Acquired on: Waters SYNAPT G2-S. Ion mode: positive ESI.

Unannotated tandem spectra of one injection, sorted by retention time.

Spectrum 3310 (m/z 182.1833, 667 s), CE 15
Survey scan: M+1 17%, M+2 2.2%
68.9723	0.48
83.0788	0.63
86.0860	0.47
94.0578	0.25
95.0503	0.39
106.0530	0.34
115.0496	0.26
120.0192	0.47
121.0703	0.53
122.0690	0.23
141.0614	0.52
158.1852	0.19
168.0425	1.00
182.1826	0.36

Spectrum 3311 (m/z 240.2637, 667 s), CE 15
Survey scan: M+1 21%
72.0746	0.09
84.0378	0.07
85.0769	0.07
85.0920	0.06
99.0855	0.08
108.0745	0.09
120.9314	0.12
123.0116	0.10
124.0781	0.06
134.0661	0.16
136.0915	0.07
155.1084	0.06
162.0113	0.14
167.0289	0.04
184.0253	0.06
190.0815	0.07
190.9960	0.06
191.9937	0.06
222.1593	0.08
223.0475	0.19
227.0358	0.10
240.2634	1.00

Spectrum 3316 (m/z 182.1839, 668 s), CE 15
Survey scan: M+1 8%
81.0622	0.37
84.0729	0.16
93.0494	0.40
98.9681	0.31
100.1043	0.28
182.1832	1.00

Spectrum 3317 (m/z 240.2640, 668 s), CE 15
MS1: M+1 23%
84.0718	0.10
123.0922	0.07
124.0562	0.13
138.9449	0.15
139.1135	0.11
150.0845	0.15
150.9080	0.09
154.0303	0.13
154.0683	0.15
159.0950	0.08
172.0694	0.29
184.9501	0.17
212.1176	0.17
226.1572	0.10
226.2494	0.13
235.0093	0.12
240.2650	1.00

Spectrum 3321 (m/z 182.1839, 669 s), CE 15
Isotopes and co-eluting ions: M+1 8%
68.0064	0.39
82.9523	0.20
84.0375	0.22
100.1045	1.00
137.1007	0.28
139.9782	0.42
146.0876	0.29
154.1087	0.28
167.0748	0.33
182.1851	0.85

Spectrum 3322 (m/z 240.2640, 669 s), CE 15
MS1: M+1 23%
71.0641	0.71
85.0698	0.29
99.0842	1.00
104.0412	0.53
132.0742	0.62
136.1084	0.57
137.0614	0.34
156.9574	0.46
172.1019	0.43
180.1675	0.43
183.1752	0.87
195.2411	0.39
197.1050	0.27

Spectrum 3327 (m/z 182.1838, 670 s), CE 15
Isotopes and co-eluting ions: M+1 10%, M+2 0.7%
78.9740	0.39
100.1043	1.00
102.9601	0.86
106.0583	0.27
129.1295	0.77
155.1053	0.27
166.1280	0.41
177.0971	0.38
182.1857	0.25

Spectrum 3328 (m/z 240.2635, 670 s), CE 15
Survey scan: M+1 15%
91.0479	0.10
97.0702	0.03
109.9729	0.03
133.0671	0.03
138.0611	0.06
139.9447	0.03
161.1222	0.04
162.0952	0.04
162.1056	0.06
167.0820	0.02
176.0864	0.03
180.1007	0.04
185.0613	0.03
192.0664	0.08
192.9959	0.02
203.0729	0.04
206.1719	0.04
212.0984	0.02
226.7559	0.08
240.2636	1.00

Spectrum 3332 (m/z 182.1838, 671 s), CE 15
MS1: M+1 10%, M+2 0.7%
83.0779	0.47
84.0804	0.34
167.0646	0.47
170.1054	0.57
180.0409	0.33
182.1834	1.00

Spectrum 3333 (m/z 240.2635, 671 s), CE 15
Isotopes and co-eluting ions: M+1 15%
71.0581	0.07
84.0733	0.14
112.1047	0.06
128.0561	0.04
135.0893	0.10
164.1351	0.04
180.1702	0.03
182.1480	0.09
186.1198	0.05
195.1288	0.04
200.1001	0.03
221.1593	0.07
225.1050	0.04
240.2612	1.00

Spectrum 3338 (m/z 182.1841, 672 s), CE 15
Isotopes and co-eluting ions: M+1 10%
79.0450	0.32
83.0765	0.39
93.0515	0.15
96.0716	0.11
140.0428	0.14
156.0578	0.14
182.1876	1.00

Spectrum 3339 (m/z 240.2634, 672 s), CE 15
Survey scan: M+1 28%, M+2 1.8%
84.0729	0.05
93.0505	0.22
95.0764	0.10
99.0833	0.09
116.9951	0.08
132.0415	0.10
135.0714	0.06
136.0936	0.06
159.1128	0.16
177.0527	0.07
199.0443	0.08
222.0804	0.09
225.9651	0.05
228.0691	0.06
240.2648	1.00

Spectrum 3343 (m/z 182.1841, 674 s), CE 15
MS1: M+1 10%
119.0627	0.50
128.0536	0.70
149.0667	1.00
155.0847	0.61
182.1827	0.45

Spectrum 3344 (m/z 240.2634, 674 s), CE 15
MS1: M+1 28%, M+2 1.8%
99.0834	0.08
107.0532	0.06
111.0833	0.05
115.9572	0.08
122.0153	0.11
134.0915	0.04
134.9821	0.09
136.9938	0.04
139.0799	0.08
146.0642	0.04
158.0626	0.06
176.0982	0.06
177.0688	0.06
179.0602	0.20
180.1346	0.07
182.1458	0.05
200.0977	0.21
206.1243	0.09
240.2652	1.00

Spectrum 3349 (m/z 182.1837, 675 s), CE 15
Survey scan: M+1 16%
100.1064	0.32
106.0583	0.23
150.8379	1.00
153.0971	0.35
154.0560	0.21
167.0665	0.20

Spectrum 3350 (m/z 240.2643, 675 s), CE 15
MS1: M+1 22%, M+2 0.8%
84.0712	0.23
112.1043	0.13
115.0787	0.10
117.0613	0.13
123.0447	0.07
134.0887	0.14
150.0979	0.07
169.1233	0.18
180.1343	0.24
181.0987	0.16
215.1727	0.14
222.1573	0.07
226.1795	0.09
240.2611	1.00

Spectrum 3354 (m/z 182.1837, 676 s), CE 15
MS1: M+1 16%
69.0377	0.48
81.0611	0.30
98.0492	0.32
100.1034	0.25
107.0659	0.45
108.0729	0.35
125.0950	0.25
138.0851	0.25
139.0889	0.23
165.0947	1.00
182.1833	0.78

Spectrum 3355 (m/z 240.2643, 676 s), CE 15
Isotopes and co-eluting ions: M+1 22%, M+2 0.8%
152.0537	0.15
152.0698	0.18
186.1245	0.17
192.9763	0.28
196.0433	0.24
196.1040	0.19
208.0713	0.23
208.1441	0.13
210.0860	0.12
240.2662	1.00

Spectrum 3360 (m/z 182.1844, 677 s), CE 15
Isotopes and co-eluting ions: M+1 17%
84.0708	0.24
100.1019	0.60
122.0513	0.28
123.0858	0.72
129.8417	0.60
137.0963	1.00
139.0447	0.39
153.1090	0.67
165.0943	0.70
182.1856	0.73

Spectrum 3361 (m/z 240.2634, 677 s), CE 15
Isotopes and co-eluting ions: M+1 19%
72.0751	0.06
82.0065	0.07
111.0486	0.07
112.0463	0.09
118.0586	0.14
128.9639	0.07
128.9813	0.14
149.0667	0.08
150.9516	0.05
151.0903	0.19
157.0943	0.10
180.9590	0.05
189.1229	0.06
193.0683	0.08
221.1259	0.05
221.1343	0.26
223.0741	0.11
240.2638	1.00

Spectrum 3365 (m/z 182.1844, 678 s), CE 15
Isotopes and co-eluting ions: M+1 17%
83.0768	0.59
137.1013	1.00
168.0435	0.27
182.1836	0.40

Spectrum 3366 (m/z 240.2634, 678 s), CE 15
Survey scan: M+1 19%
80.0421	0.07
84.0729	0.39
93.0358	0.08
98.0910	0.11
110.0537	0.11
126.1193	0.09
144.0047	0.09
159.1143	0.26
180.1324	0.09
183.1109	0.15
197.1092	0.07
198.0323	0.10
208.0209	0.08
208.0842	0.18
216.1385	0.09
240.2640	1.00

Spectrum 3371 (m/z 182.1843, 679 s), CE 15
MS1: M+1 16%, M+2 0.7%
93.0504	0.34
100.1048	1.00
125.0661	0.38
136.1065	0.34
137.0625	0.20
155.1117	0.31
165.0935	0.85
167.0831	0.31
182.1805	0.66

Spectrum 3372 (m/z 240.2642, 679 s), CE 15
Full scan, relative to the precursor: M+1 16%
77.0305	0.06
82.0612	0.04
98.0535	0.05
109.0688	0.05
121.0703	0.13
157.0498	0.04
158.9411	0.04
183.0765	0.15
223.1120	0.05
238.0583	0.06
240.2625	1.00

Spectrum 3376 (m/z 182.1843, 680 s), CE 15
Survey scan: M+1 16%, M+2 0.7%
125.0546	0.80
136.0817	0.29
153.0608	0.46
182.1827	1.00

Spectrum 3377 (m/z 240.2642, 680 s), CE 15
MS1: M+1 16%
92.0412	0.11
99.0870	0.22
111.0638	0.04
137.0264	0.18
160.0641	0.05
166.0041	0.12
168.0506	0.08
175.9763	0.09
180.1705	0.08
186.2162	0.05
188.0574	0.05
188.2066	0.15
197.9324	0.07
200.1921	0.06
205.0298	0.06
206.0270	0.08
215.0641	0.04
240.2639	1.00

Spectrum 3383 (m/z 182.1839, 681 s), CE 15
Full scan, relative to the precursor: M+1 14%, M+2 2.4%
68.0434	0.60
90.8953	0.55
106.0564	0.81
122.0738	0.36
138.8949	0.47
139.0973	0.38
153.0660	0.94
165.0920	0.37
165.0969	0.33
167.1451	0.47
182.1826	1.00

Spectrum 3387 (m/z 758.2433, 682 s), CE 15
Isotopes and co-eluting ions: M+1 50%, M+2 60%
147.0573	0.25
149.0399	0.09
207.0281	0.17
221.0764	0.37
281.0491	1.00
282.0483	0.35
283.0463	0.08
326.9625	0.25
327.9651	0.08
341.0160	0.32
343.0143	0.11
355.0696	0.13
415.0327	0.08
417.0355	0.11
429.0913	0.19
430.0959	0.09
442.0123	0.08
503.1132	0.11
504.1221	0.10
546.2816	0.10
664.3839	0.08
758.2418	0.40

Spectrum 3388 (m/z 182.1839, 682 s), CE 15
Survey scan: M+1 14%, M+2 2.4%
100.1056	0.45
113.0988	0.24
121.0326	1.00

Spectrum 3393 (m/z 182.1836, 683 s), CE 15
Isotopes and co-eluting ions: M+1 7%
121.0964	0.53
138.0604	0.24
154.0606	0.43
155.1145	0.21
165.0988	0.22
168.0393	0.65
173.9576	0.28
182.1845	1.00

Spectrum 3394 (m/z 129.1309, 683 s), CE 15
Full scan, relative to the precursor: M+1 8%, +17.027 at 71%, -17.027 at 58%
77.8543	0.40
84.0728	1.00
112.1034	0.23

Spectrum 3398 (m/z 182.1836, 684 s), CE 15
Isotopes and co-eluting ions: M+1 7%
80.9549	0.27
113.1012	0.22
128.0560	0.44
133.0807	0.24
165.0960	0.70
182.1829	0.22
182.1874	1.00

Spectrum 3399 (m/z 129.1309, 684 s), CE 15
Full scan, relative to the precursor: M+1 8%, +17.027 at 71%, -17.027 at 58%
52.5263	0.91
84.0743	1.00
89.9007	0.86

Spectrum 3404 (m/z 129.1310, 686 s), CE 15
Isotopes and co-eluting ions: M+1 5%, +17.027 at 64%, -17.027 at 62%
112.0877	1.00
112.1041	0.68

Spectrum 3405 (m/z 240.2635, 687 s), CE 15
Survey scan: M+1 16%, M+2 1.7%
70.0310	0.13
84.0728	0.20
99.0850	0.07
110.0888	0.14
115.0763	0.11
135.0981	0.21
150.0846	0.21
151.0774	0.07
180.9919	0.10
182.0433	0.06
196.0888	0.07
197.0311	0.06
212.1067	0.07
221.1980	0.05
240.2627	1.00

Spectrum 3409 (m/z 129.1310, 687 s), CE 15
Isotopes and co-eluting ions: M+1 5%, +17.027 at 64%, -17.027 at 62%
112.1037	1.00
113.4684	0.38
129.1294	0.58

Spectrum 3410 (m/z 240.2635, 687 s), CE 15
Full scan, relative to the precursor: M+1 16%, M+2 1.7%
84.0737	0.11
105.0259	0.03
115.0752	0.03
156.9697	0.02
167.8665	0.04
190.9915	0.03
205.1308	0.03
206.0977	0.04
225.0888	0.03
240.2645	1.00

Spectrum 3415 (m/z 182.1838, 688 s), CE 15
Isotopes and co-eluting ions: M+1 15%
100.1059	0.33
106.0553	0.31
107.0513	0.42
116.8893	0.85
124.0295	0.48
137.1009	0.54
166.1154	0.92
168.0638	1.00

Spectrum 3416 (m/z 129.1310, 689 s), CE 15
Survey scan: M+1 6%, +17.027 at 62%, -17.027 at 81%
84.0729	1.00
111.5876	0.73
112.1040	0.35

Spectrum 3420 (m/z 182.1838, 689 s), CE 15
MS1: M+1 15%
79.0441	0.18
95.0492	0.16
124.1046	0.58
182.1817	1.00

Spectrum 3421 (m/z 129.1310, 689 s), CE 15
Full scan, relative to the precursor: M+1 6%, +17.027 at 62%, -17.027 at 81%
84.0719	1.00
84.6299	0.79
112.1016	0.64
129.1298	0.54

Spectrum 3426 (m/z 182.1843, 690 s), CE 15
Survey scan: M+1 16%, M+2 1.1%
83.0779	0.84
99.9402	1.00
106.0575	0.82
110.0736	0.30
182.1831	0.64

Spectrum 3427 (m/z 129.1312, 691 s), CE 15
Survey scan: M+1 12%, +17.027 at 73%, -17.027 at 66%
84.0741	1.00
108.1430	0.67

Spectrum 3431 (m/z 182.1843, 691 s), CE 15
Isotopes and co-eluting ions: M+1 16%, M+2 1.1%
83.0771	0.51
100.1041	0.46
106.0592	0.39
112.0681	0.25
124.0757	0.44
165.0513	0.26
182.1807	0.66
182.1848	1.00

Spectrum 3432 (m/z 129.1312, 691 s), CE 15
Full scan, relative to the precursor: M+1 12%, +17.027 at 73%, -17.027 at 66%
84.0744	0.82
87.7336	0.69
112.1018	1.00

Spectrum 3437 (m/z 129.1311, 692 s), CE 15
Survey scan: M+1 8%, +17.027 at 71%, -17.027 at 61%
60.0439	0.44
84.0735	0.65
91.0469	0.46
112.1040	1.00

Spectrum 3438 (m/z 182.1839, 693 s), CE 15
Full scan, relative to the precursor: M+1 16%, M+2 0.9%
58.0572	0.64
78.0339	0.54
80.0754	0.35
83.0780	0.41
98.9659	0.50
106.0597	1.00
112.0662	0.52
137.0988	0.57
142.0678	0.70
168.0422	0.36
182.1842	0.57

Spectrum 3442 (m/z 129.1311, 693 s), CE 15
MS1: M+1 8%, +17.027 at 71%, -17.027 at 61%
50.3460	0.33
70.0604	0.19
72.7637	0.11
84.0739	0.32
99.7772	0.11
112.1054	1.00

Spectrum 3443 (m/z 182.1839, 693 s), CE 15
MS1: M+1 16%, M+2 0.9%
106.0577	0.57
137.0673	0.32
150.0310	0.30
154.0631	0.96
182.1842	1.00

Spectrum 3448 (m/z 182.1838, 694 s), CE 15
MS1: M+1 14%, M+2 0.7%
93.0492	0.31
95.9038	0.14
100.1035	1.00
100.9817	0.16
121.0703	0.18
163.0402	0.30
167.0717	0.22
182.1877	0.28

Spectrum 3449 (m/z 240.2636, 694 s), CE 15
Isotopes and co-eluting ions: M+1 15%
97.0569	0.07
103.0328	0.05
108.0748	0.06
112.0762	0.06
121.0920	0.08
140.1195	0.07
158.9531	0.06
162.0836	0.09
184.0491	0.07
203.1120	0.05
205.1277	0.09
213.0284	0.07
218.9492	0.06
240.2629	1.00

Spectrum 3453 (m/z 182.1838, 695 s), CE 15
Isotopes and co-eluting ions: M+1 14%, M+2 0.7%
82.0574	0.48
100.1053	1.00
102.9207	0.58
111.0493	0.46
119.0528	0.86
121.0680	0.35
126.0814	0.48
150.0310	0.65
168.0422	0.92
182.1850	0.96

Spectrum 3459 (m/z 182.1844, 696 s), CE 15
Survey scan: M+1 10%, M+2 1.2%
98.9659	0.17
100.1053	0.25
106.0575	0.73
106.9554	0.16
111.0581	0.19
139.0490	0.24
149.0807	0.30
150.0323	0.30
164.0291	0.20
182.1862	1.00

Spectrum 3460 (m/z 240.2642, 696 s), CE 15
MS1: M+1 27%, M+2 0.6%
85.0782	0.18
95.0418	0.14
116.0538	0.11
125.0423	0.15
138.9465	0.20
151.0850	0.08
164.1017	0.17
170.0883	0.16
180.0599	0.24
181.0545	0.08
184.9470	0.15
188.0779	0.14
199.0935	0.10
210.1169	0.08
212.0766	0.39
217.8573	0.08
222.1443	0.23
240.2622	1.00

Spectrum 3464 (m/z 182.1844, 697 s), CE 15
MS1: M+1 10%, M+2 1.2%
83.0761	0.23
101.0312	0.15
106.0563	0.22
121.0692	0.19
158.0654	0.16
166.1154	0.25
182.1835	1.00

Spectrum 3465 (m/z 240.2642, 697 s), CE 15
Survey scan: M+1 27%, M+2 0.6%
84.0518	0.05
84.0739	0.04
85.0925	0.11
94.0632	0.11
105.0626	0.06
129.0604	0.20
130.0559	0.07
145.0875	0.07
146.0500	0.05
147.0720	0.07
157.0915	0.06
181.1603	0.05
183.1063	0.06
240.2648	1.00

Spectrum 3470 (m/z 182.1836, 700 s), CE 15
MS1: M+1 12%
99.0453	0.40
100.1033	0.80
120.9694	1.00
140.0607	0.71
142.0678	0.38
146.0401	0.40
149.0340	0.47
163.0617	0.53
169.0267	0.87

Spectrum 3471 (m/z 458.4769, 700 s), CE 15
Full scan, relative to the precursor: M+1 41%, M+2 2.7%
91.0423	0.05
93.0641	0.06
95.8874	0.06
110.0515	0.07
111.0697	0.05
147.0958	0.06
156.1075	0.11
164.9258	0.06
176.1169	0.05
212.2332	0.25
247.0779	0.07
272.0800	0.11
303.1669	0.12
364.2285	0.07
366.4103	0.54
366.4303	0.09
368.1519	0.22
368.4161	0.06
374.8269	0.08
416.2710	0.06
444.0346	0.05
458.4759	1.00

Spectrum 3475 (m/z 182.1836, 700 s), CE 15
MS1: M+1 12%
66.0383	0.20
80.0434	0.15
83.0768	0.72
124.9666	0.39
136.1046	0.16
150.0283	0.37
155.0545	0.24
165.0957	0.16
166.0790	0.24
182.1850	1.00

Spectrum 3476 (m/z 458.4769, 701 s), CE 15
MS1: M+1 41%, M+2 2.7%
91.0459	0.04
133.0834	0.04
151.1070	0.06
180.0563	0.06
194.1219	0.05
199.1033	0.04
209.1156	0.04
210.2157	0.05
212.2275	0.11
212.2350	0.07
273.1375	0.03
295.2750	0.15
336.7466	0.09
351.2319	0.04
366.4117	0.45
367.4097	0.10
367.4240	0.05
368.0218	0.05
431.3864	0.05
442.1458	0.04
442.2395	0.03
458.4777	1.00

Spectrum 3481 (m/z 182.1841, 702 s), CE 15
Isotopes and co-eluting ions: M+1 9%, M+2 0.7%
108.0712	0.30
138.0832	0.35
141.1772	0.67
164.0366	0.44
169.0443	0.27
179.7876	1.00
182.1827	0.41

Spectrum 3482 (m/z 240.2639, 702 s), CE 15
118.0566	0.21
127.0687	0.12
131.0518	0.24
157.0520	0.13
165.0685	0.19
182.1498	0.17
183.0572	0.07
189.1023	0.10
204.1377	0.12
212.1933	0.14
224.0782	0.07
240.2646	1.00

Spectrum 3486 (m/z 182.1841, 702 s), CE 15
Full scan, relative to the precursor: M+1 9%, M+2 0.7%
106.0575	0.69
149.0758	1.00
154.0610	0.20
182.1827	0.55
